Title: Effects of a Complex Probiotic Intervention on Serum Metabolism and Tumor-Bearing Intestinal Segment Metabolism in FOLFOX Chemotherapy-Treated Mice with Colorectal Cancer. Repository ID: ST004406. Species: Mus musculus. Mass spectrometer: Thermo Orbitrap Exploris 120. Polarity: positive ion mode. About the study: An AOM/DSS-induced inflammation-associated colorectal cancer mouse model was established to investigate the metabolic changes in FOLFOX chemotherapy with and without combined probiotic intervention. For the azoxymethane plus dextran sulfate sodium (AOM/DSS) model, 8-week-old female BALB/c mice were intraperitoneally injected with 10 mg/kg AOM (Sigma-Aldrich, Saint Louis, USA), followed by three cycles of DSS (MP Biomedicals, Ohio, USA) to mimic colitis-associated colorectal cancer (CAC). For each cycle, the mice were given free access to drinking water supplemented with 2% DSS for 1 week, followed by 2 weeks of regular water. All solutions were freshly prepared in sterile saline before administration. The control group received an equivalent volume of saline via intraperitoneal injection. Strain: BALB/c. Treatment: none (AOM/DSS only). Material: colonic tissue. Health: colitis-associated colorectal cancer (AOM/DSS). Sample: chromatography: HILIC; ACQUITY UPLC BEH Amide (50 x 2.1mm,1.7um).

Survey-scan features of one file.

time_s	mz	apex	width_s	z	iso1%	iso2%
111	536.265	4.9e5	3	-	-	-
111	490.268	4.1e5	5	-	-	-
111	811.602	3.8e5	3	-	-	-
111	759.573	2.3e5	5	-	-	-
111	328.248	2.1e5	7	-	-	-
112	873.571	1.7e6	3	-	-	-
112	588.438	1.5e6	3	-	-	-
112	478.293	1.2e6	3	-	-	-
112	586.421	1.2e6	3	-	-	-
112	492.367	1.0e6	3	-	-	-
112	420.286	8.1e5	3	-	-	-
112	981.627	6.2e5	3	-	-	-
113	536.370	2.8e6	3	1	33	-
113	861.572	2.5e6	3	-	-	-
113	959.643	2.3e6	3	1	40	-
113	987.675	1.6e6	4	1	50	-
113	552.437	1.5e6	3	-	-	-
113	947.645	1.4e6	3	-	-	-
113	840.573	1.2e6	5	1	61	-
113	880.588	1.0e6	3	-	-	-
113	576.438	9.3e5	3	-	-	-
113	462.238	7.4e5	3	-	-	-
113	80.177	7.0e5	3	-	-	-
113	985.658	7.0e5	5	1	58	-
113	131.094	6.7e5	3	-	-	-
113	472.400	5.0e5	3	-	-	-
113	808.512	4.4e5	3	-	-	-
113	490.351	3.7e5	3	-	-	-
113	116.107	3.4e5	3	-	-	-
113	570.456	2.5e5	5	-	-	-
113	89.115	2.0e5	5	-	-	-
113	560.311	2.6e6	3	-	-	-
113	464.335	2.6e6	2	-	-	-
113	814.554	2.0e6	4	1	29	-
113	386.289	8.6e5	3	-	-	-
113	810.524	5.3e5	3	-	-	-
113	834.525	4.0e5	3	-	-	-
113	858.522	3.1e5	3	1	80	-
113	726.559	2.9e5	3	-	-	-
113	206.077	2.2e5	3	-	-	-
